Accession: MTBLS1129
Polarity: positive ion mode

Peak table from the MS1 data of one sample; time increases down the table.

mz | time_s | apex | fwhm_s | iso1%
303.192 | 424 | 6.9e3 | 4 | 41
291.645 | 424 | 4.7e3 | 3 | -
283.657 | 424 | 4.5e3 | 3 | -
585.829 | 424 | 4.2e3 | 3 | 43
312.160 | 424 | 3.8e3 | 4 | -
631.329 | 424 | 2.6e4 | 4 | 20
323.638 | 424 | 1.8e4 | 4 | 33
625.312 | 424 | 1.6e4 | 4 | -
592.346 | 424 | 1.1e4 | 4 | 36
630.303 | 424 | 6.0e3 | 4 | -
105.110 | 424 | 4.6e3 | 9 | -
512.414 | 424 | 1.1e4 | 3 | 25
370.365 | 424 | 7.7e3 | 4 | 27
315.650 | 424 | 7.6e3 | 4 | 37
735.415 | 424 | 6.1e3 | 3 | 42
600.401 | 425 | 5.0e3 | 3 | 38
468.389 | 425 | 8.9e3 | 3 | 23
473.346 | 425 | 5.2e3 | 3 | -
396.383 | 426 | 7.4e3 | 3 | 26
239.966 | 426 | 4.3e3 | 3 | -
407.335 | 426 | 4.1e3 | 4 | -
424.363 | 427 | 3.7e3 | 3 | -
429.319 | 427 | 6.1e3 | 4 | 23
167.011 | 427 | 8.2e3 | 27 | -
385.293 | 427 | 6.0e3 | 3 | 26
363.311 | 427 | 3.9e3 | 4 | -
530.321 | 428 | 1.3e4 | 4 | 21
297.239 | 428 | 5.4e3 | 4 | 18
341.265 | 428 | 8.3e3 | 2 | 19
165.989 | 428 | 7.2e3 | 50 | -
273.646 | 428 | 5.9e3 | 3 | 35
367.322 | 428 | 4.6e3 | 4 | 25
490.325 | 428 | 4.5e3 | 4 | -
425.266 | 429 | 1.2e4 | 3 | 24
294.672 | 429 | 3.4e4 | 4 | 32
550.624 | 429 | 1.7e4 | 3 | -
634.338 | 429 | 1.1e4 | 4 | 34
403.282 | 429 | 5.9e3 | 3 | 23
303.660 | 429 | 4.5e3 | 3 | -
336.647 | 429 | 4.1e3 | 3 | 20
450.309 | 429 | 4.9e3 | 3 | 24
184.003 | 430 | 4.9e3 | 19 | -
239.969 | 430 | 3.8e3 | 3 | -
273.914 | 431 | 3.7e3 | 6 | -
225.911 | 431 | 7.0e3 | 31 | -
341.304 | 431 | 7.1e3 | 11 | -
217.107 | 431 | 5.4e3 | 4 | -
526.314 | 432 | 2.9e4 | 9 | 23
548.294 | 432 | 6.2e3 | 11 | 24
125.085 | 432 | 5.6e3 | 13 | -
564.261 | 432 | 4.0e3 | 11 | -
341.178 | 433 | 2.9e4 | 3 | 20
359.150 | 433 | 7.5e3 | 3 | 22
285.221 | 433 | 5.1e3 | 3 | 21
325.199 | 433 | 4.6e3 | 3 | 29
282.635 | 433 | 3.8e3 | 6 | -
735.416 | 433 | 2.9e4 | 3 | 35
522.248 | 433 | 1.3e4 | 4 | 28
485.301 | 433 | 8.7e3 | 3 | 55
534.304 | 433 | 6.3e3 | 3 | 34
567.270 | 433 | 5.1e3 | 3 | 30
300.289 | 433 | 4.7e3 | 3 | 20
252.643 | 434 | 3.8e4 | 3 | 24
504.278 | 434 | 3.5e4 | 3 | 19
466.721 | 434 | 2.3e4 | 3 | -
294.315 | 434 | 1.8e4 | 4 | 20
461.234 | 434 | 1.5e4 | 3 | 21
445.269 | 434 | 8.8e3 | 3 | 28
485.305 | 434 | 8.7e3 | 2 | 55
312.326 | 434 | 5.3e3 | 3 | 25
466.832 | 434 | 5.1e3 | 2 | -
448.317 | 434 | 4.3e3 | 4 | -
484.251 | 434 | 7.3e3 | 3 | -
125.083 | 434 | 5.5e3 | 2 | -
502.258 | 434 | 4.2e3 | 4 | 25
261.646 | 434 | 3.9e3 | 4 | -
229.142 | 434 | 3.7e3 | 4 | -
530.358 | 434 | 1.2e4 | 3 | 21
733.401 | 435 | 6.0e3 | 3 | 39
752.526 | 435 | 5.5e3 | 9 | -
273.663 | 435 | 3.9e3 | 2 | -
379.283 | 435 | 6.6e3 | 3 | 25
388.392 | 435 | 6.2e3 | 3 | 31
401.265 | 435 | 6.9e3 | 3 | 25
274.673 | 435 | 4.8e3 | 4 | -
485.112 | 436 | 2.7e4 | 3 | 35
282.281 | 436 | 4.0e3 | 3 | -
100.957 | 437 | 5.0e3 | 65 | -
478.386 | 437 | 4.4e3 | 2 | 24
279.233 | 437 | 1.8e4 | 3 | 19
317.179 | 437 | 6.5e3 | 5 | 21
335.152 | 437 | 3.8e3 | 3 | -
445.331 | 438 | 3.9e3 | 3 | -
133.064 | 438 | 4.2e3 | 91 | -
751.413 | 439 | 7.5e3 | 3 | -
514.326 | 439 | 1.8e4 | 3 | -
265.650 | 439 | 5.4e3 | 3 | 35
530.293 | 439 | 4.2e3 | 3 | 26
515.338 | 439 | 4.2e3 | 3 | -
377.265 | 440 | 1.2e4 | 3 | 22
263.237 | 440 | 9.3e3 | 3 | 20
337.271 | 440 | 9.2e3 | 3 | -
439.236 | 440 | 8.5e3 | 3 | 26
534.390 | 440 | 5.3e3 | 6 | 25
245.227 | 440 | 4.9e3 | 3 | -
348.287 | 440 | 4.4e3 | 5 | 20
355.283 | 440 | 6.3e3 | 8 | 38
326.305 | 441 | 1.6e4 | 5 | 20
536.409 | 441 | 5.5e3 | 3 | -
752.522 | 441 | 5.1e3 | 6 | -
340.392 | 441 | 5.2e3 | 4 | -
686.504 | 441 | 4.6e3 | 3 | 34
508.434 | 441 | 3.9e3 | 3 | 28
371.265 | 443 | 6.7e3 | 40 | -
344.260 | 443 | 4.5e3 | 4 | 20
229.139 | 443 | 4.5e3 | 16 | -
184.985 | 443 | 1.0e4 | 30 | -
217.104 | 443 | 6.6e3 | 16 | -
642.476 | 443 | 5.2e3 | 3 | -
450.296 | 443 | 4.2e3 | 3 | -
493.313 | 444 | 1.6e4 | 4 | -
598.451 | 444 | 4.4e3 | 3 | -
735.415 | 444 | 8.0e3 | 3 | 39
134.117 | 444 | 6.6e3 | 30 | -
752.535 | 444 | 5.6e3 | 4 | -
496.338 | 444 | 4.2e3 | 4 | -
186.981 | 444 | 4.2e3 | 29 | -
143.959 | 445 | 6.9e3 | 15 | -
538.385 | 446 | 7.8e3 | 3 | 26
369.187 | 447 | 3.9e3 | 3 | -
385.167 | 448 | 4.2e4 | 3 | 21
373.210 | 448 | 3.1e4 | 3 | 19
351.217 | 448 | 1.3e4 | 3 | 38
435.180 | 448 | 9.3e3 | 3 | -
311.237 | 448 | 2.1e4 | 3 | 22
518.360 | 448 | 1.2e4 | 3 | 24
293.224 | 448 | 4.8e3 | 3 | 25
471.332 | 449 | 4.4e3 | 14 | -
480.342 | 449 | 3.9e3 | 4 | -
378.297 | 450 | 5.1e3 | 5 | 22
679.414 | 450 | 4.2e3 | 3 | 45
546.484 | 450 | 4.1e3 | 16 | -
744.555 | 450 | 3.9e3 | 24 | -
428.335 | 450 | 5.9e3 | 29 | 27
280.096 | 450 | 7.2e3 | 8 | -
255.946 | 450 | 5.5e3 | 2 | -
217.104 | 451 | 6.5e3 | 10 | -
343.286 | 451 | 6.0e3 | 16 | -
256.263 | 451 | 1.5e4 | 4 | 15
215.092 | 451 | 5.1e3 | 121 | -
229.139 | 451 | 4.2e3 | 3 | -
293.175 | 452 | 4.4e3 | 3 | -
123.090 | 452 | 3.8e3 | 10 | -
352.177 | 452 | 1.8e4 | 3 | 19
311.151 | 452 | 1.6e4 | 3 | 21
334.204 | 452 | 8.1e3 | 3 | 18
318.226 | 452 | 6.0e3 | 3 | 36
238.222 | 452 | 5.9e3 | 3 | -
255.232 | 452 | 4.4e3 | 3 | -
237.222 | 453 | 3.9e4 | 3 | 15
219.210 | 453 | 1.2e4 | 3 | 18
639.282 | 453 | 4.2e3 | 10 | -
735.670 | 453 | 2.1e4 | 3 | -
742.775 | 453 | 1.3e4 | 2 | -
796.544 | 453 | 1.2e4 | 3 | -
455.181 | 453 | 2.5e4 | 3 | 21
368.198 | 453 | 2.2e4 | 2 | 45
377.185 | 453 | 1.2e4 | 3 | 44
753.359 | 453 | 9.5e3 | 2 | 36
378.184 | 453 | 6.0e3 | 3 | 40
714.737 | 454 | 2.9e4 | 2 | -
721.188 | 454 | 1.9e4 | 3 | -
473.416 | 454 | 1.5e4 | 2 | -
159.076 | 454 | 1.3e4 | 3 | 9
804.398 | 454 | 9.1e3 | 3 | -
325.138 | 454 | 7.9e3 | 2 | 14
703.448 | 454 | 6.3e3 | 3 | -
360.209 | 454 | 5.3e3 | 3 | 66
755.493 | 454 | 4.6e3 | 3 | -
585.320 | 454 | 4.1e3 | 3 | 29
529.256 | 454 | 6.4e3 | 3 | 30
583.323 | 455 | 1.7e4 | 13 | 28
259.170 | 455 | 1.2e4 | 3 | 17
605.549 | 455 | 9.5e3 | 43 | 39
757.375 | 455 | 5.3e3 | 4 | 35
128.061 | 455 | 4.9e3 | 3 | -
358.164 | 455 | 3.8e3 | 4 | -
305.562 | 455 | 3.7e4 | 3 | 8
806.564 | 455 | 3.1e4 | 3 | -
288.239 | 455 | 3.0e4 | 3 | 10
221.154 | 455 | 2.8e4 | 3 | 14
327.216 | 455 | 2.6e4 | 3 | 31
733.381 | 455 | 2.3e4 | 2 | 40
484.437 | 455 | 2.0e4 | 2 | 26
235.169 | 455 | 1.7e4 | 3 | -
118.065 | 455 | 1.7e4 | 51 | -
687.389 | 455 | 1.5e4 | 3 | 42
341.304 | 455 | 1.5e4 | 14 | 22
627.533 | 455 | 1.3e4 | 41 | 37
727.564 | 455 | 1.3e4 | 3 | -
768.569 | 455 | 1.2e4 | 3 | -
603.533 | 455 | 1.1e4 | 49 | 37
565.312 | 455 | 9.6e3 | 13 | 28
700.487 | 455 | 8.7e3 | 3 | -
207.136 | 455 | 8.4e3 | 3 | -
365.161 | 455 | 6.3e3 | 4 | 21
813.683 | 455 | 6.0e3 | 36 | 46
577.519 | 455 | 5.9e3 | 39 | 48
802.534 | 455 | 5.7e3 | 3 | -
675.436 | 455 | 5.2e3 | 4 | 39
724.519 | 455 | 5.1e3 | 26 | -
740.556 | 455 | 4.6e3 | 2 | -
755.372 | 455 | 4.3e3 | 2 | 38
223.167 | 455 | 4.0e3 | 2 | -
249.185 | 455 | 4.0e3 | 3 | -
407.257 | 455 | 4.0e3 | 5 | 29
115.053 | 455 | 3.7e3 | 3 | -
804.549 | 456 | 4.1e4 | 3 | 39
778.534 | 456 | 3.8e4 | 3 | 36
623.314 | 456 | 2.1e4 | 15 | 26
510.451 | 456 | 2.0e4 | 2 | 30
669.415 | 456 | 1.8e4 | 4 | 36
411.181 | 456 | 1.1e4 | 5 | 21
359.165 | 456 | 7.0e3 | 4 | -
731.541 | 456 | 7.0e3 | 4 | -
365.168 | 456 | 6.3e3 | 3 | -
417.199 | 456 | 5.6e3 | 3 | -
744.565 | 456 | 5.5e3 | 14 | -
675.430 | 456 | 5.2e3 | 3 | 39
854.561 | 456 | 5.1e3 | 4 | -
794.585 | 456 | 4.8e3 | 3 | -
245.227 | 456 | 4.4e3 | 3 | -
850.550 | 456 | 4.3e3 | 3 | -
203.179 | 456 | 4.2e3 | 3 | -
645.299 | 456 | 3.9e3 | 15 | -
270.279 | 456 | 3.1e4 | 4 | 14
480.343 | 457 | 7.8e3 | 4 | 23
313.272 | 457 | 2.8e4 | 3 | 17
282.277 | 457 | 2.5e4 | 4 | 17
425.286 | 457 | 9.2e3 | 3 | 22
125.085 | 459 | 7.3e3 | 26 | -
229.139 | 459 | 4.3e3 | 6 | -
369.209 | 459 | 1.1e4 | 3 | 24
387.182 | 460 | 1.5e4 | 4 | 22
375.225 | 460 | 1.4e4 | 3 | -
506.359 | 460 | 5.2e3 | 4 | 26
182.962 | 460 | 4.1e3 | 66 | -
376.318 | 461 | 6.2e3 | 4 | 27
713.441 | 461 | 3.9e3 | 18 | 55
281.247 | 461 | 2.3e4 | 3 | -
766.566 | 461 | 1.4e4 | 3 | 35
828.548 | 461 | 1.1e4 | 3 | 30
802.533 | 461 | 1.1e4 | 2 | -
360.221 | 461 | 9.2e3 | 3 | -
639.390 | 461 | 8.6e3 | 3 | 36
344.242 | 461 | 8.4e3 | 4 | 34
848.542 | 461 | 6.2e3 | 3 | 35
437.194 | 461 | 5.8e3 | 26 | 27
836.612 | 461 | 5.7e3 | 5 | 45
816.585 | 461 | 5.6e3 | 3 | 32
824.555 | 461 | 5.2e3 | 4 | -
175.147 | 461 | 4.4e3 | 3 | -
193.158 | 461 | 3.8e3 | 3 | -
303.217 | 461 | 3.8e3 | 3 | -
161.131 | 461 | 3.7e3 | 3 | -
754.531 | 462 | 3.2e4 | 3 | 25
319.195 | 462 | 3.0e4 | 3 | 14
325.212 | 462 | 2.3e4 | 3 | 16
700.488 | 462 | 1.9e4 | 3 | 32
768.569 | 462 | 1.9e4 | 4 | 29
361.233 | 462 | 1.4e4 | 61 | -
854.561 | 462 | 1.2e4 | 3 | 38
741.537 | 462 | 1.0e4 | 3 | -
835.663 | 462 | 9.6e3 | 3 | -
850.551 | 462 | 9.4e3 | 3 | 33
707.372 | 462 | 9.4e3 | 3 | -
740.556 | 462 | 8.9e3 | 3 | -
393.197 | 462 | 8.5e3 | 3 | 19
876.567 | 462 | 7.4e3 | 3 | 40
335.162 | 462 | 7.2e3 | 4 | 19
830.562 | 462 | 7.2e3 | 3 | 21
666.477 | 462 | 6.9e3 | 4 | -
728.515 | 462 | 6.1e3 | 3 | -
793.547 | 462 | 5.9e3 | 3 | -
798.544 | 462 | 5.5e3 | 3 | -
792.581 | 462 | 5.5e3 | 4 | -
824.540 | 462 | 5.3e3 | 4 | -
461.187 | 462 | 4.5e3 | 3 | -
739.570 | 462 | 4.4e3 | 1 | -
872.535 | 462 | 4.2e3 | 3 | 31
725.830 | 462 | 4.2e3 | 2 | -
846.522 | 462 | 4.1e3 | 3 | 38
860.613 | 462 | 3.9e3 | 4 | 41
900.565 | 462 | 3.7e3 | 3 | 44
820.516 | 462 | 7.7e3 | 3 | 41
790.556 | 462 | 7.0e3 | 12 | 27
546.486 | 462 | 5.8e3 | 5 | 40
406.263 | 462 | 5.6e3 | 51 | -
362.244 | 462 | 3.7e3 | 7 | -
713.445 | 462 | 4.0e3 | 12 | -
357.300 | 463 | 6.4e3 | 3 | -
265.250 | 463 | 6.4e3 | 3 | -
494.317 | 463 | 7.0e3 | 36 | 21
429.299 | 464 | 4.0e3 | 3 | -
353.264 | 464 | 6.0e3 | 3 | -
716.549 | 464 | 4.8e3 | 3 | -
415.235 | 464 | 8.7e3 | 3 | 24
185.115 | 464 | 5.2e3 | 92 | -
229.139 | 465 | 5.1e3 | 3 | -
672.523 | 465 | 6.2e3 | 3 | 35
196.312 | 465 | 4.0e3 | 53 | -
383.278 | 466 | 4.6e3 | 54 | -
744.557 | 466 | 5.5e3 | 2 | -
628.501 | 467 | 7.1e3 | 2 | -
510.354 | 467 | 5.9e3 | 4 | 23
210.127 | 468 | 8.5e3 | 3 | 14
217.104 | 468 | 6.4e3 | 8 | -
552.401 | 468 | 1.4e4 | 3 | 28
584.472 | 468 | 7.8e3 | 3 | 32
574.384 | 468 | 6.6e3 | 4 | 29
99.513 | 469 | 9.6e3 | 25 | -
331.262 | 469 | 9.5e3 | 3 | 19
375.225 | 469 | 9.6e3 | 3 | 21
709.493 | 469 | 4.2e3 | 84 | -
540.446 | 469 | 9.3e3 | 3 | 22
441.252 | 469 | 6.6e3 | 2 | 28
100.510 | 469 | 4.3e3 | 25 | -
339.289 | 470 | 3.0e4 | 3 | 21
357.299 | 470 | 1.8e4 | 3 | 22
265.253 | 470 | 1.3e4 | 3 | 21
379.282 | 470 | 1.7e4 | 3 | 18
536.370 | 470 | 1.6e4 | 3 | -
558.352 | 470 | 5.9e3 | 3 | -
744.563 | 470 | 5.8e3 | 7 | -
307.263 | 471 | 3.6e4 | 3 | 18
512.502 | 471 | 2.6e4 | 4 | 29
578.416 | 471 | 1.7e4 | 4 | 24
351.228 | 471 | 7.4e3 | 3 | 21
496.420 | 471 | 6.4e3 | 3 | 26
501.376 | 471 | 4.5e3 | 3 | 37
345.208 | 471 | 4.3e3 | 3 | 25
363.182 | 471 | 2.1e4 | 3 | 20
197.172 | 471 | 2.1e4 | 111 | -
600.398 | 471 | 6.7e3 | 4 | 31
457.348 | 472 | 5.4e3 | 3 | 33
229.142 | 472 | 5.1e3 | 2 | -
98.961 | 472 | 1.3e4 | 25 | -
371.100 | 472 | 1.1e4 | 2 | 29
484.470 | 472 | 1.0e4 | 3 | 29
560.128 | 472 | 9.9e3 | 2 | -
355.068 | 472 | 8.6e3 | 3 | 33
90.507 | 473 | 3.1e4 | 26 | -
559.130 | 473 | 2.5e4 | 3 | 46
539.346 | 473 | 1.4e4 | 3 | 25
165.990 | 473 | 7.7e3 | 28 | -
142.988 | 473 | 5.6e3 | 26 | -
91.504 | 474 | 1.1e4 | 26 | -
280.095 | 474 | 4.1e3 | 2 | -
516.384 | 474 | 4.4e3 | 5 | -
118.122 | 475 | 1.1e4 | 12 | -
111.020 | 475 | 5.2e3 | 30 | -
186.981 | 475 | 6.0e3 | 25 | 12
141.983 | 476 | 3.4e4 | 26 | -
565.363 | 476 | 1.6e4 | 3 | 30
143.959 | 476 | 8.9e3 | 25 | -
428.335 | 476 | 8.6e3 | 19 | 29
433.270 | 476 | 6.2e3 | 19 | 23
145.954 | 476 | 3.8e3 | 26 | -
140.996 | 476 | 1.2e4 | 33 | -
489.361 | 477 | 8.1e3 | 81 | -
217.104 | 477 | 7.2e3 | 14 | -
280.095 | 477 | 3.9e3 | 3 | -
328.319 | 477 | 3.9e3 | 3 | -
184.985 | 478 | 1.6e4 | 25 | -
472.362 | 478 | 7.7e3 | 19 | -
533.388 | 478 | 1.3e4 | 91 | -
538.336 | 479 | 8.2e3 | 5 | 21
516.343 | 479 | 2.3e4 | 4 | 29
166.107 | 479 | 4.9e3 | 5 | -
279.092 | 479 | 2.3e4 | 100 | -
713.497 | 480 | 4.0e3 | 8 | -
125.986 | 480 | 2.2e4 | 1 | -
284.297 | 480 | 1.6e4 | 2 | -
280.097 | 480 | 6.6e3 | 6 | -
393.213 | 480 | 5.9e3 | 2 | -
758.565 | 481 | 4.1e4 | 45 | 28
333.278 | 481 | 2.2e4 | 3 | 19
473.264 | 481 | 9.6e3 | 20 | 21
564.339 | 481 | 7.3e3 | 4 | -
542.357 | 481 | 3.5e4 | 4 | 22
377.241 | 481 | 1.7e4 | 3 | 18
389.197 | 481 | 1.6e4 | 3 | 21
184.072 | 481 | 1.3e4 | 28 | -
678.505 | 481 | 9.2e3 | 33 | 35
746.596 | 481 | 6.7e3 | 53 | -
445.335 | 481 | 4.3e3 | 55 | -
762.604 | 481 | 4.1e3 | 54 | -
718.574 | 481 | 4.1e3 | 33 | -
734.567 | 481 | 1.4e4 | 37 | 24
562.418 | 481 | 5.4e3 | 5 | 33
